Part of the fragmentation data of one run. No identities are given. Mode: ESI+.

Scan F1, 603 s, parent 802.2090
[81.035 (140); 87.043 (628); 115.077 (109); 117.091 (153); 229.146 (99); 233.170 (112); 287.204 (88); 337.111 (197); 371.243 (158); 377.259 (106); 427.263 (88); 443.294 (88); 452.798 (91); 468.528 (96); 565.532 (86); 591.373 (91); 659.775 (93); 690.498 (88); 737.497 (99); 744.496 (138); 795.542 (91); 798.898 (91); 799.169 (119); 799.232 (166); 799.558 (369); 800.552 (659); 802.206 (1000)]

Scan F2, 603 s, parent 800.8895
[87.043 (1000); 118.969 (250); 158.961 (236); 200.117 (457); 227.205 (250); 337.095 (257); 376.720 (300); 445.281 (250); 447.217 (250); 447.298 (236); 475.280 (243); 593.561 (229); 692.934 (264); 704.458 (236); 766.711 (229); 785.943 (236); 786.857 (593); 793.678 (264); 796.992 (271); 797.896 (400); 798.908 (628); 799.227 (536)]

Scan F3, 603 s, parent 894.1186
[100.083 (49); 101.097 (47); 115.075 (64); 231.119 (44); 287.003 (46); 328.185 (43); 337.108 (75); 338.117 (47); 492.323 (56); 499.271 (53); 527.374 (43); 533.283 (49); 548.338 (52); 815.546 (101); 838.059 (44); 841.593 (62); 851.092 (44); 855.176 (50); 858.507 (44); 871.090 (46); 872.581 (67); 883.950 (49); 891.140 (148); 891.648 (168); 892.099 (76); 892.167 (85); 892.226 (49); 894.122 (1000)]

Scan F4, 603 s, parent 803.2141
[81.032 (117); 87.044 (683); 214.155 (104); 229.139 (143); 296.184 (130); 311.709 (107); 328.771 (112); 341.182 (96); 389.256 (96); 459.326 (99); 475.285 (130); 487.320 (96); 560.399 (107); 655.401 (99); 655.919 (114); 702.755 (107); 728.750 (96); 787.838 (104); 799.532 (93); 799.576 (164); 799.977 (99); 800.221 (133); 800.549 (395); 800.889 (301); 801.217 (275); 801.545 (431); 801.638 (93); 803.221 (1000)]

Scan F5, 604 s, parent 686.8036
[87.044 (207); 117.093 (516); 186.123 (329); 190.901 (181); 214.147 (213); 215.145 (239); 302.207 (207); 309.186 (187); 353.089 (181); 363.914 (219); 371.171 (265); 371.244 (239); 409.274 (265); 429.281 (200); 447.294 (232); 545.879 (200); 580.653 (207); 604.985 (245); 625.978 (194); 628.755 (194); 667.104 (213); 667.457 (632); 668.140 (252); 683.453 (245); 684.486 (355); 684.964 (323); 685.162 (407); 686.804 (1000)]

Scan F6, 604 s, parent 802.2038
[87.044 (483); 99.081 (212); 203.137 (129); 226.953 (207); 235.164 (196); 258.167 (154); 287.181 (179); 337.101 (268); 359.190 (106); 373.266 (137); 530.965 (106); 588.869 (106); 634.013 (106); 668.880 (106); 760.043 (117); 772.204 (109); 774.793 (117); 787.543 (109); 798.897 (201); 799.239 (151); 799.538 (193); 799.934 (148); 800.035 (120); 800.552 (584); 802.201 (1000)]

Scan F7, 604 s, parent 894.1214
[75.043 (47); 157.121 (61); 175.136 (57); 215.030 (71); 235.150 (55); 255.161 (48); 258.162 (63); 331.217 (74); 337.105 (105); 371.243 (50); 493.336 (47); 554.403 (57); 559.513 (52); 679.471 (103); 684.464 (57); 699.980 (52); 814.517 (48); 815.062 (84); 836.009 (47); 841.886 (53); 842.124 (52); 866.227 (60); 873.084 (48); 885.679 (55); 891.167 (184); 891.652 (183); 892.147 (115); 894.122 (1000)]

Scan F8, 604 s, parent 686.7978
[81.033 (84); 87.045 (151); 117.088 (87); 159.136 (74); 216.133 (100); 233.176 (199); 244.159 (77); 247.834 (128); 267.843 (87); 282.105 (74); 352.237 (77); 408.256 (94); 435.283 (74); 435.971 (94); 603.410 (105); 647.362 (97); 667.778 (158); 668.145 (82); 668.478 (94); 683.442 (94); 683.984 (77); 684.485 (84); 685.157 (151); 685.255 (100); 686.804 (1000)]

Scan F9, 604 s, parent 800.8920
[87.044 (1000); 132.009 (270); 186.125 (658); 203.125 (333); 226.953 (373); 233.174 (349); 286.860 (270); 288.130 (270); 313.725 (262); 337.101 (294); 417.248 (357); 429.281 (294); 477.835 (341); 510.328 (333); 588.380 (262); 591.371 (428); 636.352 (294); 675.162 (294); 684.480 (278); 735.421 (349); 741.496 (262); 778.900 (278); 786.860 (333); 798.758 (294); 798.827 (278); 798.913 (389); 799.242 (325); 800.894 (921)]

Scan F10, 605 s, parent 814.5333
[81.029 (220); 87.043 (260); 99.035 (236); 115.114 (472); 163.150 (220); 214.762 (291); 234.183 (260); 258.162 (220); 306.667 (220); 337.099 (630); 348.284 (205); 365.141 (441); 371.155 (205); 418.304 (252); 443.236 (260); 478.008 (315); 644.922 (228); 648.414 (354); 728.516 (244); 810.816 (244); 811.215 (276); 811.898 (606); 812.048 (669); 812.256 (220); 812.498 (346); 812.550 (1000); 812.680 (220); 812.894 (433)]

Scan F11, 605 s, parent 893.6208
[99.082 (102); 101.100 (40); 226.952 (49); 229.137 (50); 333.818 (48); 337.108 (68); 352.816 (41); 423.747 (44); 498.264 (46); 504.675 (57); 520.263 (41); 545.364 (63); 587.550 (68); 739.835 (74); 802.536 (44); 806.602 (42); 815.038 (44); 815.542 (48); 841.576 (42); 841.931 (45); 842.248 (41); 843.510 (49); 852.848 (50); 873.078 (45); 890.617 (48); 891.135 (176); 891.649 (106); 893.616 (1000)]

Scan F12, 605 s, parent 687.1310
[115.079 (112); 157.119 (57); 186.123 (115); 200.126 (74); 216.920 (59); 233.178 (107); 247.828 (110); 248.165 (114); 302.207 (114); 313.208 (57); 326.884 (59); 331.234 (98); 389.262 (71); 402.939 (57); 519.275 (81); 561.301 (59); 621.419 (89); 639.272 (84); 661.454 (60); 667.470 (98); 667.796 (141); 684.471 (59); 684.811 (89); 685.149 (98); 685.301 (74); 685.436 (1000); 685.505 (83); 687.130 (687)]

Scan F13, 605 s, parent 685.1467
[117.098 (1000); 186.128 (422); 188.921 (411); 222.120 (411); 325.213 (544); 348.970 (433); 366.149 (389); 367.134 (411); 367.159 (389); 447.239 (456); 658.257 (422); 665.391 (811); 665.506 (400); 667.445 (478); 668.109 (367); 681.455 (656); 681.969 (467); 683.417 (656)]

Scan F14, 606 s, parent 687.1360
[99.077 (58); 108.088 (48); 117.090 (168); 157.122 (47); 175.133 (66); 244.165 (50); 247.833 (75); 266.840 (46); 273.189 (94); 273.696 (54); 365.136 (59); 447.307 (47); 448.979 (48); 487.265 (42); 496.322 (53); 666.762 (54); 667.454 (59); 667.795 (64); 668.112 (64); 668.447 (49); 683.947 (146); 684.476 (91); 685.134 (58); 685.319 (55); 685.437 (845); 687.139 (1000)]

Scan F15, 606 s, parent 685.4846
[81.029 (405); 101.098 (422); 117.090 (560); 166.133 (440); 175.133 (457); 189.045 (302); 254.181 (302); 255.151 (388); 267.173 (276); 308.201 (388); 311.266 (293); 339.108 (302); 371.240 (336); 423.246 (379); 467.323 (345); 505.326 (293); 636.492 (302); 640.527 (302); 667.769 (336); 678.166 (319); 679.460 (509); 681.755 (612); 683.459 (603); 683.538 (371); 683.949 (1000)]

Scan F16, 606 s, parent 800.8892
[87.044 (363); 157.120 (223); 200.075 (143); 226.946 (150); 229.141 (154); 233.180 (165); 276.850 (146); 295.850 (154); 334.880 (154); 337.105 (161); 338.110 (157); 359.206 (256); 444.960 (187); 546.392 (165); 751.897 (176); 786.857 (223); 787.538 (172); 791.528 (157); 797.251 (157); 797.304 (168); 797.680 (150); 798.899 (201); 799.238 (139); 800.892 (1000)]

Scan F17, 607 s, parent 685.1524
[81.031 (1000); 117.093 (696); 175.131 (848); 186.125 (937); 215.157 (557); 267.178 (696); 273.173 (772); 273.195 (734); 311.710 (569); 337.112 (784); 338.103 (671); 345.235 (607); 371.244 (1000); 371.745 (544); 383.141 (784); 447.294 (797); 671.412 (607); 679.453 (506); 679.823 (924); 680.477 (595); 683.158 (557); 685.162 (937)]

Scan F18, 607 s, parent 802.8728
[81.032 (53); 87.044 (171); 115.079 (67); 157.121 (67); 215.148 (82); 229.144 (82); 272.200 (93); 337.100 (62); 423.268 (47); 429.665 (49); 448.023 (48); 648.465 (48); 744.172 (47); 768.875 (58); 786.868 (67); 792.928 (77); 799.530 (58); 799.914 (77); 800.045 (64); 800.241 (66); 800.560 (173); 800.766 (66); 800.889 (363); 801.152 (61); 801.224 (485); 802.879 (1000)]

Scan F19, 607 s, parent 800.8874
[87.044 (637); 117.094 (290); 147.009 (187); 171.098 (321); 203.131 (549); 226.947 (187); 247.838 (197); 315.198 (197); 417.254 (311); 475.285 (238); 649.424 (280); 704.222 (192); 744.517 (280); 745.528 (275); 748.553 (181); 757.481 (218); 783.201 (192); 797.063 (244); 797.461 (187); 797.550 (295); 798.730 (192); 799.241 (461); 800.899 (1000)]

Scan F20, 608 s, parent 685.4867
[81.034 (630); 87.043 (753); 115.075 (889); 117.091 (827); 139.075 (543); 186.128 (778); 190.905 (630); 200.122 (716); 258.168 (568); 302.212 (543); 305.812 (580); 305.875 (543); 315.860 (914); 337.108 (580); 344.902 (901); 362.274 (543); 447.287 (531); 643.444 (889); 680.152 (667); 683.948 (1000); 683.983 (580)]

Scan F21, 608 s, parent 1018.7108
[87.043 (114); 213.170 (58); 267.943 (52); 279.155 (44); 349.273 (44); 476.813 (44); 518.479 (43); 526.269 (43); 633.981 (46); 835.586 (51); 851.534 (51); 930.629 (44); 931.145 (58); 939.334 (49); 962.736 (48); 982.992 (44); 995.186 (68); 995.690 (66); 1015.214 (104); 1015.333 (48); 1015.720 (233); 1015.940 (43); 1016.224 (110); 1016.366 (87); 1016.759 (98); 1017.114 (46); 1017.210 (110); 1018.707 (1000)]

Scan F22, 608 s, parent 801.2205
[81.032 (196); 87.044 (1000); 203.125 (196); 233.171 (188); 261.171 (200); 369.227 (160); 455.285 (156); 626.905 (212); 667.461 (156); 687.133 (160); 750.507 (152); 752.789 (192); 787.211 (220); 791.581 (160); 797.553 (208); 798.878 (188); 799.231 (268); 799.533 (192); 801.221 (656)]

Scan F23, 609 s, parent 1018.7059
[81.035 (30); 87.041 (37); 117.087 (53); 145.089 (55); 233.184 (36); 337.105 (39); 399.248 (36); 429.296 (30); 445.267 (31); 510.689 (41); 591.367 (40); 698.950 (37); 750.848 (31); 754.925 (30); 757.855 (37); 988.662 (32); 989.694 (85); 994.595 (34); 995.179 (101); 995.690 (75); 1015.211 (176); 1015.601 (45); 1015.705 (141); 1016.232 (245); 1016.720 (163); 1017.001 (56); 1017.205 (62); 1018.699 (1000)]

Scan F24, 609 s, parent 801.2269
[87.044 (1000); 117.092 (258); 157.122 (239); 200.122 (350); 255.157 (270); 262.032 (227); 267.169 (245); 273.187 (252); 287.179 (282); 315.212 (270); 319.215 (282); 337.111 (258); 353.899 (350); 709.473 (239); 720.771 (227); 765.481 (264); 797.553 (239); 798.313 (227); 799.241 (485); 799.546 (374); 801.216 (816)]

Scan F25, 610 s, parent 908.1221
[115.963 (51); 157.122 (101); 161.020 (51); 210.121 (49); 337.051 (66); 337.114 (49); 338.108 (49); 427.291 (68); 496.827 (51); 570.889 (52); 621.428 (49); 623.254 (57); 697.933 (54); 738.486 (51); 740.895 (52); 779.569 (59); 802.907 (57); 803.218 (52); 803.579 (51); 854.243 (52); 885.105 (177); 885.618 (125); 903.610 (52); 905.135 (334); 905.288 (74); 905.639 (286); 906.134 (152); 908.120 (1000)]

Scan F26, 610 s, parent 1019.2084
[87.043 (127); 117.096 (49); 186.130 (41); 215.155 (36); 235.059 (30); 296.183 (28); 337.067 (28); 447.293 (44); 505.350 (47); 534.339 (28); 678.245 (29); 902.539 (31); 931.643 (28); 942.667 (35); 956.983 (30); 989.665 (32); 994.694 (46); 995.183 (87); 995.677 (84); 1014.204 (33); 1015.215 (126); 1015.709 (163); 1016.000 (31); 1016.224 (109); 1016.727 (228); 1017.246 (38); 1017.684 (677); 1019.211 (1000)]

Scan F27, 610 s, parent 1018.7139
[81.031 (30); 87.044 (60); 215.164 (22); 244.027 (19); 389.261 (30); 417.235 (33); 545.363 (23); 765.503 (22); 796.549 (18); 853.586 (26); 855.141 (20); 881.580 (21); 892.610 (19); 932.663 (20); 974.327 (22); 991.687 (21); 994.696 (55); 994.905 (18); 995.187 (47); 995.680 (32); 996.183 (42); 1015.209 (146); 1015.711 (209); 1016.229 (219); 1016.735 (170); 1016.962 (26); 1017.158 (19); 1018.708 (1000)]

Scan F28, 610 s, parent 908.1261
[215.144 (36); 226.958 (46); 235.161 (46); 352.915 (35); 367.202 (38); 373.244 (42); 537.329 (41); 759.167 (35); 822.058 (35); 862.295 (38); 863.567 (75); 864.576 (45); 884.639 (61); 885.099 (69); 886.123 (51); 886.604 (59); 902.475 (48); 903.158 (41); 903.632 (58); 904.143 (35); 904.627 (59); 904.941 (35); 905.080 (40); 905.152 (170); 905.406 (39); 905.652 (216); 906.178 (58); 908.126 (1000)]

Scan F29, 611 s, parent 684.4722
[81.032 (1000); 87.045 (693); 99.082 (406); 117.093 (502); 157.108 (333); 186.122 (253); 229.147 (444); 233.177 (272); 244.170 (391); 247.834 (375); 306.221 (280); 337.107 (260); 389.242 (330); 452.795 (333); 525.362 (257); 545.373 (268); 621.423 (299); 671.130 (387); 679.466 (418); 682.462 (260)]

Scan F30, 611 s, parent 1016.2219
[81.033 (162); 87.045 (570); 152.082 (113); 175.136 (162); 183.066 (134); 200.123 (119); 261.169 (207); 273.190 (107); 291.200 (116); 341.199 (110); 679.450 (162); 795.332 (116); 795.554 (119); 931.122 (131); 937.178 (110); 959.619 (119); 970.592 (128); 994.677 (207); 995.190 (290); 995.705 (226); 996.188 (125); 1000.269 (116); 1012.098 (110); 1012.516 (131); 1013.225 (277); 1013.734 (427); 1014.246 (204); 1016.224 (1000)]

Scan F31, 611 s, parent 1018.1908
[81.031 (66); 87.045 (95); 117.091 (44); 163.001 (34); 203.130 (44); 229.146 (36); 233.172 (33); 337.093 (26); 341.194 (31); 342.213 (27); 365.145 (28); 417.261 (27); 446.293 (27); 505.333 (28); 689.458 (34); 737.512 (40); 930.627 (29); 994.716 (36); 995.186 (99); 995.687 (36); 1014.739 (35); 1015.209 (283); 1015.279 (37); 1015.710 (440); 1016.230 (368); 1016.568 (38); 1016.638 (28); 1018.189 (1000)]

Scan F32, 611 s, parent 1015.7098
[81.031 (210); 87.044 (1000); 117.090 (147); 175.132 (130); 186.128 (150); 203.131 (183); 291.204 (107); 372.249 (173); 417.250 (207); 447.299 (120); 505.349 (177); 573.096 (120); 695.678 (140); 844.001 (143); 908.828 (123); 911.624 (153); 956.449 (127); 958.067 (137); 966.675 (123); 994.640 (120); 994.692 (456); 995.191 (377); 995.689 (250); 1012.217 (207); 1012.763 (270); 1014.041 (120); 1014.164 (110); 1015.720 (797)]

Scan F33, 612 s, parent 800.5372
[81.030 (190); 87.044 (1000); 117.088 (272); 133.087 (277); 145.083 (353); 186.122 (239); 255.160 (245); 262.176 (190); 354.288 (207); 365.139 (239); 417.253 (440); 428.217 (207); 445.279 (293); 487.498 (196); 530.339 (217); 684.464 (234); 743.787 (266); 787.898 (196); 796.556 (228); 798.915 (261); 800.541 (587)]

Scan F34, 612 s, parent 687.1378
[81.030 (41); 87.044 (70); 99.080 (14); 117.090 (40); 157.124 (20); 175.132 (20); 186.123 (43); 200.122 (30); 215.145 (50); 229.141 (20); 233.169 (16); 247.830 (48); 255.158 (18); 267.178 (40); 273.186 (28); 325.214 (21); 363.915 (14); 447.293 (21); 467.316 (22); 487.326 (19); 621.415 (16); 679.465 (27); 684.467 (56); 684.805 (72); 685.084 (14); 685.145 (111); 685.437 (123); 687.136 (1000)]

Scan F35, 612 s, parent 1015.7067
[81.032 (101); 87.043 (388); 115.079 (99); 157.122 (140); 175.130 (99); 203.136 (162); 251.193 (80); 255.159 (140); 319.222 (101); 337.127 (75); 417.248 (108); 474.320 (111); 650.429 (111); 881.591 (87); 914.131 (77); 965.669 (140); 970.957 (89); 994.678 (448); 995.181 (234); 995.689 (171); 996.183 (145); 1008.724 (94); 1012.656 (99); 1012.727 (106); 1013.223 (173); 1013.420 (80); 1013.736 (198); 1015.700 (1000)]

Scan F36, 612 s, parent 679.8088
[87.042 (200); 115.075 (130); 117.091 (190); 186.126 (98); 203.129 (58); 215.147 (108); 248.164 (104); 267.188 (54); 313.201 (78); 337.103 (710); 338.116 (124); 365.137 (1000); 366.140 (283); 389.256 (50); 447.299 (71); 496.328 (52); 525.350 (53); 545.354 (54); 621.426 (120); 631.400 (74); 632.398 (50); 663.454 (70); 675.952 (56); 676.461 (77); 677.018 (66); 677.127 (160); 677.339 (72); 677.420 (308)]

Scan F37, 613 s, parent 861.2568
[87.045 (122); 258.164 (82); 291.861 (57); 307.153 (57); 438.296 (60); 479.991 (97); 641.913 (59); 662.456 (55); 706.451 (67); 728.955 (57); 763.511 (76); 777.008 (62); 802.195 (74); 802.885 (117); 803.206 (111); 811.531 (55); 835.583 (63); 844.915 (60); 850.874 (54); 853.577 (81); 857.578 (106); 858.098 (125); 858.586 (163); 858.917 (70); 859.069 (97); 859.270 (184); 859.612 (190); 861.264 (1000)]

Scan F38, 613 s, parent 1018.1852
[81.031 (16); 87.043 (58); 186.122 (20); 200.120 (17); 215.152 (15); 226.954 (17); 322.970 (14); 337.105 (32); 603.422 (14); 621.427 (14); 649.399 (15); 765.505 (21); 853.582 (31); 922.630 (16); 930.615 (15); 994.684 (73); 995.192 (41); 995.688 (18); 1009.577 (17); 1014.251 (17); 1014.616 (20); 1014.750 (30); 1015.207 (215); 1015.425 (19); 1015.701 (306); 1016.216 (324); 1016.614 (24); 1018.185 (1000)]

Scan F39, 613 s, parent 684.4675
[81.031 (637); 87.043 (1000); 117.090 (959); 175.133 (516); 186.125 (502); 203.127 (399); 215.148 (574); 233.176 (587); 247.827 (359); 257.166 (413); 267.181 (695); 273.189 (404); 305.876 (722); 367.149 (395); 380.750 (489); 389.253 (713); 409.267 (404); 447.301 (390); 448.300 (345); 467.803 (395); 487.321 (404); 621.421 (498); 679.456 (735)]

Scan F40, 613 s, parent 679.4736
[81.030 (57); 87.044 (94); 101.096 (71); 117.092 (182); 234.179 (45); 244.167 (55); 286.859 (64); 287.184 (75); 305.873 (57); 327.078 (46); 337.103 (597); 338.108 (125); 365.137 (1000); 366.142 (133); 367.141 (75); 371.245 (42); 383.134 (46); 447.307 (89); 467.804 (68); 495.266 (46); 505.341 (94); 551.323 (44); 563.371 (51); 663.451 (101); 664.455 (63); 675.960 (92); 676.798 (48); 677.409 (539)]

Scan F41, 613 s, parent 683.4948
[81.031 (424); 87.043 (1000); 99.077 (357); 117.091 (602); 157.124 (379); 186.124 (516); 215.145 (398); 233.176 (261); 244.166 (659); 273.189 (338); 286.858 (312); 295.878 (264); 306.209 (271); 325.214 (290); 331.215 (325); 337.107 (621); 338.110 (283); 365.136 (490); 366.138 (621); 409.278 (350); 438.286 (261); 447.294 (258); 467.806 (252); 663.457 (255); 664.459 (366); 679.466 (408); 680.473 (360)]

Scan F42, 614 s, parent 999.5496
[226.947 (20); 337.105 (1000); 338.106 (217); 339.108 (22); 685.433 (167); 686.445 (67); 687.449 (45); 995.690 (36); 997.166 (31); 999.542 (30)]

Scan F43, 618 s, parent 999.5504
[337.025 (20); 337.103 (1000); 338.108 (189); 685.438 (174); 686.433 (53)]

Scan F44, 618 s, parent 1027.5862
[115.072 (21); 116.078 (23); 243.091 (21); 316.918 (23); 319.016 (21); 365.087 (47); 365.134 (1000); 366.087 (21); 366.133 (144); 367.143 (33); 526.710 (31); 685.439 (101); 686.441 (37); 687.449 (32); 720.993 (29); 930.117 (20); 1025.652 (136); 1027.595 (23)]

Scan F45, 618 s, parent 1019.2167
[87.043 (49); 88.048 (15); 226.948 (16); 355.288 (16); 517.050 (14); 563.371 (15); 621.409 (16); 679.451 (18); 685.427 (14); 738.500 (13); 795.554 (14); 796.554 (16); 853.574 (25); 908.083 (15); 911.639 (28); 937.178 (15); 979.664 (15); 994.676 (27); 995.176 (26); 1015.207 (130); 1015.700 (157); 1016.130 (16); 1016.223 (133); 1016.729 (180); 1016.978 (14); 1017.222 (73); 1017.682 (594); 1019.207 (1000)]

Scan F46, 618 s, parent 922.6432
[87.042 (107); 99.081 (101); 235.166 (123); 261.122 (120); 287.195 (107); 402.899 (87); 431.254 (112); 461.311 (77); 595.019 (90); 609.781 (82); 685.364 (82); 685.435 (246); 686.442 (109); 837.890 (87); 894.116 (87); 897.746 (93); 912.162 (79); 918.614 (139); 918.798 (87); 918.962 (290); 919.038 (82); 919.298 (612); 919.630 (402); 919.952 (188); 920.127 (120); 920.318 (156); 921.036 (82); 922.632 (1000)]

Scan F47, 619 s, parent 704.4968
[87.042 (71); 158.964 (75); 194.118 (73); 261.165 (100); 264.172 (84); 320.939 (71); 325.225 (75); 331.219 (80); 345.233 (82); 364.242 (75); 365.135 (1000); 366.138 (192); 446.310 (96); 447.294 (94); 524.844 (75); 545.366 (80); 660.440 (87); 686.807 (78); 687.159 (178); 687.488 (75); 700.470 (84); 701.021 (105); 701.474 (160); 701.818 (114); 702.129 (78); 702.424 (73); 702.517 (91); 702.996 (98)]

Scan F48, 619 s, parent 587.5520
[80.949 (34); 81.032 (53); 90.976 (26); 131.032 (35); 133.086 (26); 177.093 (29); 209.035 (26); 215.157 (32); 291.087 (26); 294.998 (26); 337.092 (37); 342.765 (24); 371.233 (27); 472.973 (26); 507.000 (27); 507.967 (24); 515.937 (27); 517.252 (24); 528.982 (27); 533.388 (25); 552.453 (27); 566.977 (31); 579.269 (24); 584.349 (30); 584.389 (44); 585.075 (24); 585.439 (35); 587.548 (1000)]

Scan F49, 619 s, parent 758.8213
[81.030 (20); 87.046 (49); 101.071 (1000); 756.491 (208); 756.849 (23); 756.998 (134); 758.825 (45)]

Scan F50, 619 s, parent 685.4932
[87.043 (673); 101.096 (422); 117.089 (612); 175.130 (408); 186.126 (588); 206.140 (692); 215.141 (412); 244.169 (1000); 267.180 (526); 286.853 (370); 287.192 (408); 305.874 (720); 313.203 (389); 325.227 (540); 351.226 (408); 389.251 (564); 409.275 (545); 438.789 (460); 447.302 (654); 467.309 (474); 496.827 (517); 505.342 (664); 525.353 (427); 563.381 (697); 619.525 (374); 679.465 (768); 680.157 (507); 683.948 (379)]

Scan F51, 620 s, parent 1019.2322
[87.043 (77); 117.089 (43); 203.131 (70); 313.202 (50); 341.220 (39); 505.341 (67); 563.378 (86); 564.377 (38); 621.422 (57); 622.421 (38); 633.624 (42); 679.471 (66); 795.541 (78); 911.595 (42); 912.653 (49); 919.292 (43); 989.166 (49); 994.685 (96); 995.662 (57); 1015.209 (88); 1015.704 (204); 1016.105 (42); 1016.225 (388); 1016.331 (41); 1016.716 (195); 1017.051 (49); 1017.233 (181); 1017.685 (1000)]

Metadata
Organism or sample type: Homo sapiens
Acquired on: maXis
Run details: material: feces
Project: Danone fermentation study
Repository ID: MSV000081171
